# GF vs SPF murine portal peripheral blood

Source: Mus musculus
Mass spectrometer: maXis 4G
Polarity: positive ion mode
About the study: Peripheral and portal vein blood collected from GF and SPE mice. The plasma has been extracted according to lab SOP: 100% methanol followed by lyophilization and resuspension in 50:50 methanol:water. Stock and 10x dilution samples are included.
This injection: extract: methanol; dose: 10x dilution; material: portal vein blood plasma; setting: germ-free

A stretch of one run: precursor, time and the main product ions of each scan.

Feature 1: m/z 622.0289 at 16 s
idx	M/Z	abundance
1	80.948	2
2	203.053	5
3	212.919	3
4	227.924	2
5	228.912	3
6	243.941	2
7	245.938	3
8	247.933	2
9	248.914	2
10	261.012	3
11	267.940	2
12	274.933	2
13	289.944	4
14	331.953	4
15	373.966	2
16	393.973	4
17	455.986	3
18	475.991	3
19	477.986	3
20	540.004	12
21	558.016	4
22	622.028	100

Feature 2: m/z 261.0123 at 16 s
idx	M/Z	abundance
1	80.949	100
2	82.946	27
3	135.004	2
4	137.049	2
5	203.053	15

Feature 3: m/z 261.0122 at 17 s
idx	M/Z	abundance
1	80.949	100
2	82.946	12
3	87.058	2
4	100.990	2
5	115.067	2
6	133.062	2
7	135.007	2
8	155.099	2
9	164.937	3
10	173.030	2
11	174.990	2
12	186.087	2
13	203.054	23
14	205.034	2
15	229.219	2
16	237.997	4
17	259.116	3

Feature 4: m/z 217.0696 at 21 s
idx	M/Z	abundance
1	84.049	10
2	84.961	16
3	85.032	9
4	100.993	15
5	105.910	8
6	112.071	11
7	119.002	10
8	125.988	7
9	128.950	12
10	128.990	13
11	131.983	10
12	146.995	17
13	159.041	7
14	165.010	27
15	172.973	7
16	174.991	28
17	180.901	11
18	183.018	12
19	193.003	40
20	202.076	10
21	211.015	23
22	217.069	100

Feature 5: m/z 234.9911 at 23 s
idx	M/Z	abundance
1	98.986	13
2	100.989	12
3	116.965	100
4	144.961	11
5	144.995	18
6	146.940	13
7	146.995	18
8	152.985	21
9	160.989	48
10	161.970	13
11	162.969	23
12	165.016	25
13	173.018	11
14	177.996	23
15	183.018	20
16	188.985	15
17	191.022	28
18	205.989	12
19	206.999	57
20	208.994	15
21	209.040	20
22	219.019	22

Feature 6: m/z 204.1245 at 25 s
idx	M/Z	abundance
1	84.949	1
2	84.960	1
3	85.030	31
4	86.037	1
5	110.980	1
6	128.985	1
7	136.956	1
8	144.103	1
9	145.051	15
10	145.935	1
11	149.014	1
12	156.980	2
13	158.009	1
14	163.104	1
15	169.087	1
16	174.994	3
17	175.096	1
18	176.013	1
19	181.955	1
20	186.962	1
21	193.009	4
22	204.124	100

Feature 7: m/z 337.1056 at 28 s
idx	M/Z	abundance
1	123.120	10
2	137.041	8
3	138.973	8
4	149.909	9
5	151.008	9
6	156.982	35
7	159.002	9
8	159.030	22
9	169.036	11
10	187.944	12
11	189.971	14
12	193.000	15
13	198.967	8
14	207.053	10
15	218.003	8
16	249.028	15
17	251.059	9
18	274.001	9
19	290.981	10
20	292.976	8
21	300.964	12
22	337.106	100

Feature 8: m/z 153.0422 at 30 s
idx	M/Z	abundance
1	91.040	2
2	109.965	4
3	110.033	18
4	122.024	3
5	125.001	3
6	128.939	3
7	128.988	3
8	134.059	4
9	134.991	3
10	135.003	3
11	136.018	10
12	136.931	2
13	153.042	100

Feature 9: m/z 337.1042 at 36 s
idx	M/Z	abundance
1	79.022	10
2	100.992	12
3	117.068	9
4	150.137	12
5	150.972	10
6	152.910	13
7	156.991	10
8	193.967	11
9	200.859	9
10	235.022	13
11	242.874	11
12	244.971	8
13	249.932	11
14	255.872	14
15	275.060	8
16	282.905	15
17	283.072	9
18	293.013	10
19	317.995	9
20	320.055	11
21	333.168	9
22	337.105	100

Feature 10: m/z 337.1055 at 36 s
idx	M/Z	abundance
1	83.024	13
2	98.986	16
3	136.953	16
4	148.992	11
5	204.001	13
6	205.138	11
7	213.934	13
8	220.967	11
9	223.210	14
10	230.857	11
11	239.075	18
12	244.950	15
13	249.981	13
14	252.954	13
15	258.036	11
16	262.880	10
17	270.814	10
18	277.219	32
19	279.898	15
20	299.286	11
21	335.253	11
22	337.106	100

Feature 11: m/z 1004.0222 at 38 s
idx	M/Z	abundance
1	213.070	12
2	295.276	19
3	335.962	12
4	362.793	11
5	380.924	11
6	502.670	15
7	515.861	19
8	530.741	12
9	547.972	11
10	620.322	11
11	622.030	10
12	661.915	13
13	708.969	11
14	727.800	11
15	816.826	10
16	820.646	14
17	911.832	12
18	942.636	10
19	943.742	11
20	943.994	100
21	944.990	29
22	946.020	10

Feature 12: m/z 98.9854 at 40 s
idx	M/Z	abundance
1	80.975	5
2	83.017	14
3	87.003	18
4	98.986	100

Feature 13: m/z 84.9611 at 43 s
idx	M/Z	abundance
1	75.013	10
2	84.961	100

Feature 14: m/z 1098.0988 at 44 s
idx	M/Z	abundance
1	115.055	5
2	133.085	3
3	160.077	100
4	161.083	21
5	174.042	6
6	177.105	48
7	181.083	4
8	355.849	9
9	473.689	5
10	685.831	5
11	839.642	6
12	859.252	6
13	878.758	4
14	880.760	4
15	893.858	6
16	899.952	4
17	919.550	4
18	922.004	5
19	965.840	5
20	986.538	5
21	1005.976	4
22	1021.697	5

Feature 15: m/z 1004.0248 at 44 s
idx	M/Z	abundance
1	86.096	6
2	230.845	7
3	328.793	4
4	328.845	6
5	476.858	5
6	503.134	7
7	525.917	6
8	545.926	3
9	548.897	4
10	562.758	5
11	563.762	3
12	622.026	5
13	635.000	4
14	677.989	5
15	712.391	5
16	767.761	4
17	791.982	5
18	858.617	9
19	943.992	100
20	945.009	17
21	945.988	5
22	948.111	5

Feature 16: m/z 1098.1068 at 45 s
idx	M/Z	abundance
1	115.043	5
2	132.080	8
3	159.069	5
4	160.077	100
5	161.077	18
6	177.104	92
7	178.107	10
8	181.091	5
9	622.038	4
10	657.968	5
11	658.977	5
12	741.752	5
13	754.747	5
14	758.767	5
15	819.163	5
16	851.634	5
17	922.022	13
18	923.025	5
19	942.386	6
20	944.000	10
21	1009.503	5
22	1049.996	5

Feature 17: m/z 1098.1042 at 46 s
idx	M/Z	abundance
1	136.923	4
2	150.938	4
3	160.077	100
4	161.079	15
5	162.082	3
6	177.003	5
7	177.105	47
8	178.107	6
9	182.086	5
10	195.010	4
11	254.974	3
12	502.741	5
13	504.801	3
14	612.752	3
15	622.184	3
16	637.310	4
17	644.028	4
18	789.983	4
19	799.776	4
20	914.793	5
21	922.014	10
22	1005.987	4

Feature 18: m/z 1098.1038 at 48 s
idx	M/Z	abundance
1	117.071	8
2	140.070	6
3	149.011	7
4	160.078	86
5	161.081	35
6	177.104	100
7	178.107	26
8	410.861	7
9	416.827	6
10	498.732	7
11	566.894	11
12	673.203	8
13	787.330	6
14	870.830	8
15	875.262	6
16	883.338	6
17	903.368	7
18	922.006	11
19	942.719	6
20	1005.960	10
21	1031.948	9
22	1040.772	6

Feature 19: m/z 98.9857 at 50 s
idx	M/Z	abundance
1	80.994	24
2	98.985	100

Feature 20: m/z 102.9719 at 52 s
idx	M/Z	abundance
1	79.021	7
2	84.961	100
3	88.022	30
4	91.025	9
5	97.029	7
6	102.971	5

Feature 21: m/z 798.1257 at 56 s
idx	M/Z	abundance
1	132.989	3
2	159.067	3
3	160.077	100
4	161.080	5
5	177.006	4
6	177.106	26
7	178.104	5
8	236.881	6
9	330.019	3
10	374.864	4
11	401.098	5
12	500.685	3
13	511.769	4
14	522.518	4
15	536.718	4
16	538.830	4
17	556.859	6
18	558.015	3
19	574.742	5
20	581.216	3
21	642.797	10
22	671.498	7

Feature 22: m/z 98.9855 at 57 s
idx	M/Z	abundance
1	80.974	17
2	80.993	10
3	83.086	10
4	87.003	4
5	90.949	8
6	98.985	100

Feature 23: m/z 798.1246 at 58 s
idx	M/Z	abundance
1	160.076	100
2	161.083	46
3	177.102	73
4	178.107	11
5	279.824	10
6	370.858	12
7	376.739	13
8	401.828	12
9	445.768	9
10	463.869	9
11	474.832	14
12	520.719	11
13	528.941	9
14	607.256	10
15	614.737	13
16	621.500	16
17	621.953	9
18	622.033	33
19	641.788	9
20	644.029	15
21	679.990	9
22	724.004	20

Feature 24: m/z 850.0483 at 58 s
idx	M/Z	abundance
1	90.978	4
2	160.076	7
3	227.926	5
4	234.966	5
5	291.082	5
6	299.929	6
7	320.918	4
8	321.893	4
9	342.942	5
10	431.954	4
11	461.993	5
12	552.015	4
13	575.164	4
14	622.114	5
15	675.996	5
16	693.993	6
17	713.266	4
18	808.002	100
19	808.998	14
20	810.017	6
21	811.018	4
22	850.053	17

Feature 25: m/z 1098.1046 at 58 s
idx	M/Z	abundance
1	83.022	4
2	115.055	3
3	116.048	4
4	160.076	100
5	161.078	19
6	175.059	4
7	176.832	5
8	177.018	5
9	177.069	5
10	177.105	87
11	496.688	7
12	648.873	4
13	664.909	7
14	668.665	3
15	762.702	4
16	771.324	3
17	805.182	4
18	846.271	3
19	922.014	3
20	944.004	6
21	1029.925	3
22	1052.918	3

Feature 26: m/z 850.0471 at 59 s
idx	M/Z	abundance
1	115.039	6
2	132.970	5
3	155.982	5
4	183.957	6
5	212.916	5
6	225.927	10
7	227.928	6
8	228.908	5
9	230.922	6
10	243.937	5
11	248.923	11
12	321.929	5
13	329.969	5
14	411.943	7
15	476.789	6
16	622.295	5
17	628.317	6
18	693.989	7
19	807.913	8
20	807.999	100
21	809.008	10
22	850.040	21

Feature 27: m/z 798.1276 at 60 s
idx	M/Z	abundance
1	131.001	4
2	133.067	4
3	137.044	4
4	143.050	3
5	148.077	5
6	159.074	4
7	160.077	100
8	161.085	4
9	177.102	29
10	178.106	5
11	204.951	4
12	204.975	3
13	210.906	6
14	269.986	4
15	274.872	4
16	372.842	4
17	393.974	3
18	533.731	3
19	547.766	4
20	622.026	15
21	624.047	4
22	790.983	4

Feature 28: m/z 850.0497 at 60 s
idx	M/Z	abundance
1	169.959	4
2	246.929	4
3	248.918	4
4	256.966	4
5	276.968	4
6	359.961	4
7	379.008	3
8	397.872	4
9	412.930	4
10	433.918	3
11	443.683	3
12	451.953	3
13	486.866	5
14	563.968	6
15	586.962	7
16	623.034	4
17	651.760	3
18	675.977	11
19	680.859	3
20	808.004	100
21	808.115	3
22	809.000	13

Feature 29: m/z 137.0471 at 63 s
idx	M/Z	abundance
1	100.932	6
2	117.934	4
3	118.925	21
4	118.942	26
5	120.040	7
6	128.939	3
7	137.046	100

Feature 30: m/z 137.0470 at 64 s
idx	M/Z	abundance
1	79.022	13
2	97.032	9
3	101.062	10
4	103.989	9
5	118.945	16
6	119.037	9
7	122.027	10
8	137.048	100

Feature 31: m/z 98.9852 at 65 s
idx	M/Z	abundance
1	80.932	15
2	97.029	14
3	98.986	100

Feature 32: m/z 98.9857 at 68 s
idx	M/Z	abundance
1	82.068	8
2	83.017	9
3	88.026	9
4	93.015	8
5	95.032	5
6	98.985	100

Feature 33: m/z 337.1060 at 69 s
idx	M/Z	abundance
1	128.041	8
2	147.100	11
3	152.977	9
4	158.920	8
5	172.878	16
6	185.023	10
7	191.038	7
8	195.032	9
9	196.899	11
10	225.945	10
11	228.882	6
12	244.951	5
13	262.925	10
14	270.926	8
15	271.968	4
16	278.214	9
17	289.852	8
18	295.000	12
19	304.907	9
20	328.868	12
21	337.108	100

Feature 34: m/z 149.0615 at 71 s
idx	M/Z	abundance
1	84.961	100
2	85.963	3
3	102.969	4
4	103.054	4
5	105.041	3
6	105.966	3
7	107.055	4
8	112.032	3
9	113.942	3
10	125.964	2
11	130.968	11
12	131.052	4
13	131.963	3
14	132.007	3
15	138.994	3
16	149.063	7

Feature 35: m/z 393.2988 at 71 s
idx	M/Z	abundance
1	182.069	20
2	191.029	8
3	192.957	15
4	220.863	16
5	260.972	6
6	266.173	12
7	275.985	10
8	278.997	18
9	290.176	15
10	291.263	8
11	300.185	13
12	308.902	18
13	312.941	12
14	325.867	9
15	329.187	25
16	337.311	11
17	338.832	18
18	344.888	18
19	357.960	15
20	364.933	15
21	366.933	13
22	393.296	100

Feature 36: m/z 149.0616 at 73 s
idx	M/Z	abundance
1	84.960	100
2	85.963	2
3	89.940	3
4	102.973	12
5	107.964	3
6	113.942	3
7	116.976	3
8	125.056	3
9	128.952	4
10	129.963	4
11	130.969	4
12	130.997	4
13	131.091	3
14	132.006	6
15	132.913	3
16	138.993	3
17	149.058	6

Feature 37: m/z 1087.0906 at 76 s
idx	M/Z	abundance
1	120.080	10
2	166.087	15
3	166.977	6
4	229.920	9
5	238.963	11
6	321.000	5
7	392.866	9
8	413.980	6
9	433.833	5
10	433.937	6
11	453.950	6
12	717.564	5
13	729.036	6
14	789.995	9
15	791.715	5
16	847.506	5
17	920.980	7
18	922.020	100
19	927.512	6
20	932.169	5
21	943.974	6
22	997.927	5

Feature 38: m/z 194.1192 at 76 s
idx	M/Z	abundance
1	74.972	16
2	95.088	15
3	98.972	13
4	100.974	15
5	100.993	13
6	102.973	15
7	107.962	18
8	124.002	16
9	128.986	22
10	130.965	34
11	131.002	16
12	135.047	24
13	138.067	18
14	148.979	25
15	149.013	20
16	151.948	26
17	159.955	14
18	164.989	29
19	166.989	24
20	167.965	17
21	176.943	13
22	194.117	100

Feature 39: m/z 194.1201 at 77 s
idx	M/Z	abundance
1	84.962	100
2	90.948	12
3	100.049	12
4	106.038	17
5	107.051	15
6	116.966	13
7	118.941	20
8	128.984	24
9	130.968	49
10	134.941	12
11	135.046	13
12	143.052	12
13	146.978	22
14	148.985	15
15	161.942	13
16	165.002	12
17	166.987	16
18	167.965	17
19	174.991	18
20	177.010	12
21	191.104	14
22	194.118	89

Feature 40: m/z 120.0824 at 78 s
idx	M/Z	abundance
1	78.989	6
2	84.962	24
3	88.930	5
4	102.970	4
5	103.055	14
6	115.017	6
7	120.083	100

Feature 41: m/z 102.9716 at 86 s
idx	M/Z	abundance
1	79.020	11
2	80.025	12
3	84.961	100
4	97.031	21

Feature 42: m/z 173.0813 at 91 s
idx	M/Z	abundance
1	84.960	100
2	90.903	8
3	102.950	8
4	102.971	11
5	109.961	16
6	117.059	8
7	117.934	8
8	125.964	7
9	125.986	37
10	130.983	5
11	131.930	11
12	133.102	4
13	136.931	7
14	138.966	6
15	143.998	32
16	144.952	4
17	145.006	8
18	148.976	12
19	149.947	11
20	154.968	6
21	156.966	6
22	161.081	3

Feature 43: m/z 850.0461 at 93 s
idx	M/Z	abundance
1	106.968	4
2	111.975	4
3	227.932	4
4	232.924	5
5	234.973	5
6	245.935	6
7	247.009	6
8	299.930	7
9	319.931	7
10	320.930	5
11	358.297	4
12	431.950	4
13	471.960	4
14	614.776	4
15	637.748	4
16	655.996	4
17	806.118	5
18	808.000	100
19	809.011	23
20	810.010	6
21	810.941	4
22	850.041	16

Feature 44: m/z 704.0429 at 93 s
idx	M/Z	abundance
1	153.046	12
2	289.953	6
3	337.703	6
4	366.775	10
5	378.886	7
6	382.232	5
7	414.965	8
8	435.988	7
9	444.890	7
10	460.966	5
11	491.424	10
12	566.042	9
13	575.227	7
14	587.709	4
15	589.938	8
16	602.019	8
17	631.298	8
18	634.244	4
19	644.008	100
20	644.067	9
21	645.017	18
22	662.674	8

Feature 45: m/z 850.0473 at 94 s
idx	M/Z	abundance
1	115.043	9
2	164.965	8
3	185.948	8
4	212.925	9
5	276.989	7
6	299.924	12
7	302.907	8
8	320.919	8
9	356.831	7
10	452.944	8
11	458.351	8
12	458.835	7
13	543.960	10
14	584.979	8
15	597.937	8
16	623.047	8
17	695.807	8
18	768.465	10
19	805.317	7
20	807.995	100
21	809.006	49
22	850.055	26

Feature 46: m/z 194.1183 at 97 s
idx	M/Z	abundance
1	84.961	78
2	116.963	13
3	132.958	11
4	133.087	22
5	135.037	10
6	138.996	16
7	144.961	15
8	148.977	20
9	149.013	12
10	159.956	14
11	164.987	57
12	165.014	11
13	166.986	32
14	170.973	11
15	175.001	13
16	177.008	22
17	180.915	13
18	182.958	11
19	183.020	24
20	190.965	19
21	191.142	11
22	194.121	100

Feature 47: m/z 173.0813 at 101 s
idx	M/Z	abundance
1	80.950	7
2	82.948	10
3	84.961	100
4	100.990	12
5	102.972	17
6	118.923	11
7	123.024	9
8	125.992	27
9	128.025	9
10	129.937	6
11	131.919	9
12	131.934	7
13	131.952	14
14	136.932	16
15	138.952	9
16	139.926	7
17	143.999	45
18	144.960	9
19	144.998	8
20	154.946	16
21	161.062	14
22	173.079	47

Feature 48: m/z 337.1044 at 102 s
idx	M/Z	abundance
1	131.004	12
2	149.017	15
3	156.077	9
4	167.985	11
5	203.023	11
6	224.032	15
7	229.115	15
8	239.198	12
9	243.927	8
10	246.150	17
11	257.880	11
12	265.160	9
13	277.874	19
14	279.080	10
15	282.843	9
16	290.210	11
17	290.818	8
18	293.183	14
19	329.200	11
20	337.107	100

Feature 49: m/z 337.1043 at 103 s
idx	M/Z	abundance
1	138.951	10
2	143.997	10
3	153.056	10
4	158.999	22
5	161.965	8
6	191.025	9
7	207.003	8
8	218.875	15
9	218.902	10
10	224.928	10
11	240.860	12
12	245.101	12
13	257.108	8
14	261.894	8
15	276.902	12
16	278.112	10
17	293.009	9
18	296.915	10
19	299.071	10
20	303.179	3
21	329.218	8
22	337.102	100

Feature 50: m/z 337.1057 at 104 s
idx	M/Z	abundance
1	135.122	7
2	136.940	12
3	143.891	9
4	146.973	12
5	158.928	7
6	184.868	8
7	186.021	7
8	241.959	4
9	243.075	5
10	244.955	6
11	247.033	6
12	253.879	6
13	265.090	5
14	277.142	8
15	277.176	7
16	278.217	5
17	279.225	10
18	302.940	8
19	306.917	8
20	330.211	6
21	330.912	10
22	337.107	100

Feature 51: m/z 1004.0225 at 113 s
idx	M/Z	abundance
1	115.036	3
2	187.994	3
3	354.255	4
4	418.885	3
5	531.812	4
6	559.709	6
7	584.773	4
8	607.609	5
9	617.021	4
10	628.727	4
11	665.203	5
12	677.989	4
13	695.744	4
14	720.751	4
15	736.475	4
16	790.704	6
17	802.902	4
18	856.869	4
19	882.044	4
20	943.995	100
21	944.997	23
22	985.946	3

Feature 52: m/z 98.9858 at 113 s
idx	M/Z	abundance
1	96.004	9
2	98.984	100

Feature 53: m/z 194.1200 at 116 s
idx	M/Z	abundance
1	84.961	20
2	100.996	15
3	102.972	15
4	111.118	10
5	128.987	11
6	129.985	11
7	130.966	36
8	131.004	19
9	135.049	23
10	137.971	14
11	140.006	10
12	148.976	33
13	149.014	41
14	151.949	17
15	153.948	10
16	164.982	19
17	165.011	19
18	166.988	16
19	171.960	12
20	172.953	10
21	182.960	11
22	194.118	100

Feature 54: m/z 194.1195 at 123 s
idx	M/Z	abundance
1	84.959	61
2	86.945	20
3	89.059	16
4	102.970	39
5	105.965	19
6	128.986	55
7	130.965	42
8	131.001	30
9	131.946	16
10	133.057	14
11	135.043	23
12	147.001	19
13	148.984	33
14	164.986	66
15	165.012	22
16	166.986	37
17	167.964	15
18	169.958	21
19	177.007	35
20	185.016	14
21	185.948	14
22	194.120	100

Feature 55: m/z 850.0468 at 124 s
idx	M/Z	abundance
1	185.953	9
2	207.938	6
3	220.965	5
4	245.913	6
5	247.930	7
6	279.952	5
7	280.976	5
8	299.931	13
9	497.347	6
10	543.974	11
11	563.952	5
12	583.807	5
13	608.910	5
14	622.035	6
15	625.972	5
16	675.978	10
17	711.226	5
18	807.901	6
19	808.000	100
20	808.997	19
21	810.011	7
22	850.053	9

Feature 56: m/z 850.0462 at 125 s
idx	M/Z	abundance
1	223.931	4
2	233.072	4
3	297.928	3
4	299.923	4
5	304.917	3
6	319.938	3
7	333.253	5
8	451.948	5
9	480.013	3
10	496.734	3
11	498.706	3
12	529.731	3
13	543.961	4
14	581.163	3
15	667.267	4
16	675.982	7
17	676.893	4
18	685.742	4
19	807.999	100
20	808.061	9
21	808.222	3
22	808.986	13

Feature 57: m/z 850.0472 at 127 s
idx	M/Z	abundance
1	165.946	4
2	167.034	4
3	175.989	4
4	212.917	5
5	225.930	3
6	319.928	4
7	327.985	3
8	348.976	3
9	432.936	3
10	471.951	3
11	523.939	3
12	528.805	3
13	552.341	3
14	675.921	3
15	675.972	9
16	693.856	4
17	751.714	4
18	807.671	6
19	808.004	100
20	809.004	13
21	809.079	3
22	813.272	3

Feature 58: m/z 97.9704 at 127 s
idx	M/Z	abundance
1	97.063	100
2	97.995	70

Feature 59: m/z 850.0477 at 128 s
idx	M/Z	abundance
1	165.943	7
2	174.879	10
3	227.922	12
4	245.945	11
5	246.924	8
6	328.296	6
7	411.964	10
8	451.787	6
9	605.648	6
10	634.910	7
11	635.265	6
12	655.953	6
13	656.805	6
14	658.842	7
15	690.121	6
16	698.184	7
17	719.796	9
18	719.848	6
19	727.818	10
20	808.003	100
21	809.014	39
22	850.041	42

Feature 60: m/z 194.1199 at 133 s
idx	M/Z	abundance
1	84.961	100
2	88.955	12
3	90.950	21
4	118.945	12
5	130.964	23
6	131.006	25
7	135.045	14
8	141.971	12
9	146.937	25
10	146.974	22
11	147.001	13
12	148.976	12
13	149.015	19
14	158.971	12
15	164.990	47
16	166.014	13
17	166.987	14
18	169.959	16
19	175.103	12
20	177.010	29
21	185.000	15
22	194.121	71
